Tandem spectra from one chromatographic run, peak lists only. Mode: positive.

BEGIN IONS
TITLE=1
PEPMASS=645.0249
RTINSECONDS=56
165.943 90
186.956 77
350.802 84
363.174 100
373.967 81
374.940 55
406.824 61
434.838 52
453.657 58
455.769 71
472.836 61
496.814 65
513.853 52
527.842 71
642.060 55
END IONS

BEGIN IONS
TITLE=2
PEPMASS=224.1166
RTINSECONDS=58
90.972 8
91.055 10
130.997 10
135.103 14
140.048 9
141.955 13
146.055 8
149.024 100
151.023 6
167.032 13
176.936 8
177.052 44
178.121 6
179.957 12
183.997 7
222.116 10
END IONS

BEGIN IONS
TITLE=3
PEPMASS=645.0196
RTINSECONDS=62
115.037 19
182.907 18
211.906 24
228.826 16
237.888 15
245.937 17
282.975 15
380.938 15
423.743 14
438.716 16
453.800 18
482.731 20
509.179 20
586.856 15
642.750 13
645.015 100
END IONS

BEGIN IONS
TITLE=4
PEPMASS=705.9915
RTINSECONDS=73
218.982 5
409.266 7
510.768 6
565.715 6
573.113 5
602.026 11
603.021 6
615.608 5
623.023 6
644.015 100
645.013 11
657.979 6
667.852 8
690.673 5
705.981 13
END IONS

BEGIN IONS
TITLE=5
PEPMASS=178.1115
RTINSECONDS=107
84.936 17
91.054 22
119.049 100
136.931 14
149.022 71
154.938 14
156.937 22
167.016 19
END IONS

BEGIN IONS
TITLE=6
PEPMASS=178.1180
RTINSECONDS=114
97.970 5
119.051 14
120.059 4
125.015 7
131.013 8
140.957 5
149.008 4
150.030 7
178.122 100
END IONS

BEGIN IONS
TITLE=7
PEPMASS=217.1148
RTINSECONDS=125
116.963 73
159.011 100
193.000 67
198.997 64
END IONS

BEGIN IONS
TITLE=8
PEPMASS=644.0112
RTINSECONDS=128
168.062 4
242.928 5
312.842 4
364.111 5
369.018 4
382.754 5
415.231 3
454.858 4
487.276 3
488.971 4
520.936 4
548.420 3
567.491 5
573.325 4
575.015 4
593.761 3
621.999 5
641.012 11
641.237 3
644.008 100
END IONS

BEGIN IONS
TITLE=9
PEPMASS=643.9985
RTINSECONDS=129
146.904 38
148.089 39
284.078 45
323.791 53
457.958 41
535.665 33
552.841 34
556.828 27
580.760 36
583.196 36
627.083 47
641.004 100
END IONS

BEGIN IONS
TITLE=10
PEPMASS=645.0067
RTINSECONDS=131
129.050 43
135.000 64
276.918 57
328.834 50
424.811 82
425.764 50
452.701 68
518.007 55
539.008 39
566.811 70
582.151 39
643.006 73
643.424 70
645.015 100
END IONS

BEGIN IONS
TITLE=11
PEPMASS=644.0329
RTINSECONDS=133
196.973 82
223.126 100
257.052 76
301.825 85
314.944 91
405.881 73
438.836 79
504.933 52
517.060 61
521.675 48
533.824 52
569.626 55
END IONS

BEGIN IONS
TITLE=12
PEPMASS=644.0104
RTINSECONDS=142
147.950 7
220.933 11
237.084 5
260.003 6
307.009 7
333.924 7
346.958 5
360.027 7
399.475 7
409.044 5
436.982 4
466.996 7
481.975 7
496.159 6
547.159 4
577.026 5
586.671 5
590.771 6
597.252 4
601.800 6
602.018 6
605.181 7
605.481 5
611.819 6
615.862 5
623.620 8
641.000 23
644.010 100
END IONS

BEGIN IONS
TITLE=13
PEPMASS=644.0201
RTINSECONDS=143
212.888 6
245.078 6
314.958 10
349.916 12
356.890 6
360.769 7
456.819 5
464.083 11
498.995 4
499.089 7
512.738 6
529.745 7
542.710 7
550.768 6
560.841 6
562.877 5
602.023 8
636.083 7
640.604 4
641.005 15
644.013 100
END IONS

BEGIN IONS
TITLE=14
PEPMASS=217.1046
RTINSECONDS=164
110.909 5
111.041 7
117.994 6
131.953 10
142.963 9
153.083 7
154.967 7
155.970 10
189.010 12
194.939 8
200.025 6
217.104 100
END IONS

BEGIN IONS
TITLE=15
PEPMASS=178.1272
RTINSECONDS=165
91.056 17
118.960 23
119.048 100
121.022 22
123.113 18
134.955 28
135.945 19
149.019 82
154.944 33
161.009 19
END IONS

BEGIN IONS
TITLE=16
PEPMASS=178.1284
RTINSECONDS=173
119.051 100
131.081 28
132.004 31
149.016 62
162.056 19
172.960 48
END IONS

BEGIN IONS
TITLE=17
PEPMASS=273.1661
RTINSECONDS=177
247.009 6
257.908 7
271.098 11
273.164 100
END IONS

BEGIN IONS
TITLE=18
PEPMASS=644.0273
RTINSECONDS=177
226.896 40
326.898 46
332.878 26
355.230 29
450.843 32
462.227 25
466.903 34
499.220 34
532.793 29
541.124 38
551.509 46
582.023 57
586.962 28
588.724 43
598.921 28
641.010 100
END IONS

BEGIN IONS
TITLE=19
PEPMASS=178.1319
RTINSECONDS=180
91.056 60
117.067 56
119.052 96
128.984 54
131.006 72
131.080 40
149.021 100
END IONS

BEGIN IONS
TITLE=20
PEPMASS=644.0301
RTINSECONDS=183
209.009 89
244.925 57
253.142 74
292.940 54
305.243 63
318.996 74
343.059 74
409.189 60
432.963 91
454.008 89
503.205 74
523.869 86
533.941 71
545.322 54
584.982 46
600.965 77
618.064 51
623.038 54
640.930 51
641.012 97
641.055 100
END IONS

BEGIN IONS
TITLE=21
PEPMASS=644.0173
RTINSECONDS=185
128.063 5
260.962 6
265.994 10
283.028 5
289.938 7
320.200 6
328.893 7
345.839 5
366.855 4
380.018 6
431.038 11
445.109 6
448.257 5
450.702 5
455.977 5
463.050 4
479.769 5
522.886 4
542.921 5
570.999 12
585.014 5
602.011 6
617.086 5
624.031 6
641.007 12
641.289 7
641.746 6
644.014 100
END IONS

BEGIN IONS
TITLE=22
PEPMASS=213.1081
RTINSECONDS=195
125.988 10
133.082 8
167.134 8
171.978 7
179.046 17
195.121 29
213.107 100
END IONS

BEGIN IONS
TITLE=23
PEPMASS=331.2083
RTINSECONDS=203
89.964 2
135.109 3
187.920 4
230.884 2
248.914 3
251.932 4
262.317 2
264.010 2
289.178 3
303.136 3
304.336 2
309.207 2
312.957 2
329.194 15
331.208 100
END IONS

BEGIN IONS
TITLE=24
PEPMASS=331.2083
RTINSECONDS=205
121.058 3
124.089 4
149.128 3
159.102 3
161.098 3
197.032 3
245.030 2
250.877 3
284.851 3
290.886 3
307.226 5
310.901 2
318.186 3
329.197 23
331.207 100
END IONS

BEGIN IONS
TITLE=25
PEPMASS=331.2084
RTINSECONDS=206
131.929 5
138.057 9
195.124 4
227.210 13
235.128 6
239.014 6
239.110 8
244.929 7
252.920 6
255.987 6
260.864 6
268.918 5
272.127 8
279.229 6
280.065 9
295.135 4
307.209 6
327.133 5
329.195 22
331.204 100
END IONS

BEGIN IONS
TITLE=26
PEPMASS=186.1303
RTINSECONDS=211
86.096 8
91.052 6
94.035 10
99.061 6
108.050 6
121.070 6
127.092 14
135.078 7
138.959 5
145.084 8
145.104 26
159.973 6
163.115 100
163.942 6
181.129 15
END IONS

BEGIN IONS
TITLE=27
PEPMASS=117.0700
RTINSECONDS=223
105.263 66
115.053 33
117.068 100
END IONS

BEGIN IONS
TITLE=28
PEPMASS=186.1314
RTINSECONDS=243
77.007 10
80.014 5
83.073 5
84.959 5
117.980 5
121.069 5
125.962 5
127.092 24
128.055 6
128.091 4
133.105 4
137.071 6
145.104 37
146.104 4
146.956 4
163.114 100
164.120 3
168.916 5
181.005 3
181.129 10
186.130 11
END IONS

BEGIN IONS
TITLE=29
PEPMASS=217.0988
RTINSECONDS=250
99.045 43
133.927 45
134.941 69
136.928 43
153.127 43
185.013 100
199.130 74
201.151 60
211.983 45
END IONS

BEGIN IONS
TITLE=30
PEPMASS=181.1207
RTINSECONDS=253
95.085 15
97.966 10
111.077 5
123.080 6
135.119 8
139.057 6
139.977 5
152.996 7
157.972 7
163.110 18
181.121 100
END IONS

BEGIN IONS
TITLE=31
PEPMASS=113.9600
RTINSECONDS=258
90.946 8
100.947 17
113.962 100
END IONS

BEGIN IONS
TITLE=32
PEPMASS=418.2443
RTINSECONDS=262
109.100 40
153.985 52
154.941 31
193.077 53
207.107 32
211.062 32
274.084 34
307.060 32
335.146 63
371.224 100
372.238 27
397.031 31
END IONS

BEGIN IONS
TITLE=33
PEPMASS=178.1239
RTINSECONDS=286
91.053 10
117.055 8
119.050 12
149.022 7
149.930 6
154.940 7
178.121 100
END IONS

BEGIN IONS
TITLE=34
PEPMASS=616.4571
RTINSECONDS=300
117.090 65
182.969 69
184.969 40
212.916 42
215.917 56
225.928 44
227.926 47
244.917 45
245.938 78
246.923 63
248.921 74
248.950 44
265.943 50
267.937 49
269.932 63
287.938 45
289.942 43
289.996 45
311.940 48
332.933 93
393.981 84
413.979 82
415.969 62
475.990 100
477.981 42
540.020 53
599.435 52
600.442 43
END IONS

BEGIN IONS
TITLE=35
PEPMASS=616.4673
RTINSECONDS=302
125.989 25
208.925 25
210.919 40
212.918 33
227.924 56
245.933 40
263.952 26
269.936 25
270.930 23
271.929 31
287.945 42
309.955 37
329.961 38
331.656 32
331.944 36
332.937 41
349.966 23
351.939 23
353.954 23
393.973 54
411.971 23
413.979 26
415.977 34
475.994 29
477.984 96
540.001 100
599.462 26
616.463 77
END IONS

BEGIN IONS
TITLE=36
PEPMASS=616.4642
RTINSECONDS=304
149.947 33
175.133 34
185.979 37
206.970 24
210.922 26
212.908 32
225.934 23
229.954 25
245.934 67
246.924 62
247.934 37
254.927 28
269.935 26
274.930 44
288.928 34
309.950 29
311.951 27
329.960 26
331.949 24
349.259 27
393.963 26
411.981 36
413.974 38
475.995 45
477.996 79
539.995 48
599.440 100
616.471 88
END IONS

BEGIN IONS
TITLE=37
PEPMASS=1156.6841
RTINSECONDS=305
138.053 9
173.128 9
212.162 11
214.080 11
232.094 10
268.090 16
299.179 10
317.180 13
415.255 10
429.225 11
470.266 12
488.275 12
538.328 35
541.302 16
552.679 10
556.308 24
591.448 15
601.331 13
601.375 34
669.431 26
670.416 14
756.940 12
786.470 10
858.516 12
945.547 10
947.534 10
1138.672 18
1156.692 100
END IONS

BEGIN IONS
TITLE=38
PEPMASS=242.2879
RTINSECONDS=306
127.040 100
143.158 69
196.095 53
218.942 44
END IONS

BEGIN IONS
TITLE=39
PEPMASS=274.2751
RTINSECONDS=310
88.076 9
168.972 7
212.980 6
218.030 8
255.253 5
256.254 8
274.277 100
END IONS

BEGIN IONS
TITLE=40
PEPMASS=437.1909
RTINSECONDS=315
98.981 7
169.043 8
172.094 6
192.947 9
208.977 7
209.116 6
227.195 8
228.116 9
230.963 7
246.958 9
282.144 8
284.941 9
310.073 10
334.924 5
357.230 11
366.010 5
371.173 7
406.275 9
416.812 7
418.210 6
421.011 5
434.317 6
437.192 100
END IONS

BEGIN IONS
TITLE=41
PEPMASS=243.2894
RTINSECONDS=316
85.099 22
136.084 33
159.969 27
165.125 22
219.073 21
227.203 27
228.172 17
228.204 26
243.287 100
END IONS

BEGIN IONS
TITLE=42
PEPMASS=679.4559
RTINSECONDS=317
175.129 5
182.044 6
202.918 5
203.112 10
234.168 5
309.161 12
339.242 7
387.164 8
427.913 5
434.162 7
521.638 9
536.473 5
613.933 5
615.801 4
618.567 4
621.230 7
630.370 7
638.051 5
651.729 5
656.069 5
659.466 4
676.219 4
676.513 8
679.459 100
END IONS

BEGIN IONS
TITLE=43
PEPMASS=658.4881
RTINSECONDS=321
101.097 5
115.063 6
117.091 100
118.095 10
173.109 6
175.129 31
176.135 10
177.152 6
204.021 8
209.070 6
233.173 38
234.174 7
251.195 6
274.977 5
291.215 19
292.216 5
349.277 6
465.353 8
467.322 7
480.306 5
483.344 11
491.103 5
514.897 8
519.075 5
544.282 7
621.355 5
631.268 6
639.478 6
END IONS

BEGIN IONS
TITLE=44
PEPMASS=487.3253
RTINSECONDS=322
180.032 6
182.905 10
195.030 7
254.998 8
255.098 6
269.069 8
272.894 6
295.096 5
313.265 18
315.119 7
331.022 7
370.133 6
372.166 6
383.153 7
389.144 9
403.135 5
420.174 5
426.862 10
437.181 5
441.164 9
442.192 10
443.210 5
485.111 5
487.320 100
END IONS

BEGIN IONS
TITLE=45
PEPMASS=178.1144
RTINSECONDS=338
91.053 100
119.049 96
136.961 49
150.956 43
172.866 43
END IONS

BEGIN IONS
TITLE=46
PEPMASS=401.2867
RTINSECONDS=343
120.076 10
199.077 10
204.973 6
223.093 9
226.063 7
241.123 9
243.012 4
261.273 6
273.139 5
285.143 5
358.166 5
368.441 6
386.929 8
391.968 4
399.242 6
401.282 100
END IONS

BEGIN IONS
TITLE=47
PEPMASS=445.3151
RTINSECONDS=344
110.072 9
131.031 6
239.126 7
267.174 6
301.165 8
323.949 6
358.134 6
420.904 8
429.040 9
434.022 7
443.087 6
445.315 100
END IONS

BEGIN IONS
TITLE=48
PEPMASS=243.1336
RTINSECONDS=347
85.102 100
100.110 36
131.083 25
187.065 23
227.195 36
243.137 36
END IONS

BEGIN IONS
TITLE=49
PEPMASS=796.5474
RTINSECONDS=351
117.064 2
117.089 4
123.076 4
208.088 2
233.009 3
251.124 3
259.008 3
268.993 4
297.018 3
310.829 5
349.050 3
379.186 3
434.242 6
474.738 2
517.135 2
541.008 4
576.004 3
640.838 3
715.178 3
751.051 3
759.028 3
761.664 5
768.525 2
774.834 2
774.983 3
791.412 3
792.598 3
796.551 100
END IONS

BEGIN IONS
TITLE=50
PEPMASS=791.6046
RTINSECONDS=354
91.051 41
111.004 57
117.089 100
118.095 86
159.133 64
164.142 50
170.104 52
175.134 66
210.155 57
263.138 66
314.912 75
338.677 95
340.186 75
418.816 57
508.273 70
512.397 43
633.141 50
684.183 68
688.889 89
719.424 41
732.061 43
733.088 59
734.054 66
738.076 64
773.563 73
774.575 64
775.567 75
785.984 61
END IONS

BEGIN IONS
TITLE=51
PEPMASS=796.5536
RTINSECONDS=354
409.062 5
464.285 7
497.812 7
538.299 5
560.035 5
634.875 4
699.011 4
735.899 4
735.992 5
738.135 5
741.095 4
757.012 4
784.508 4
792.583 8
794.360 5
794.513 4
795.046 4
796.544 100
END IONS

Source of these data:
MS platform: maXis
Study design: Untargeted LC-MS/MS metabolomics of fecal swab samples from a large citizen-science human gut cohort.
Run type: blank
Data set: AmericanGut3K dataset
Tags: Fecal
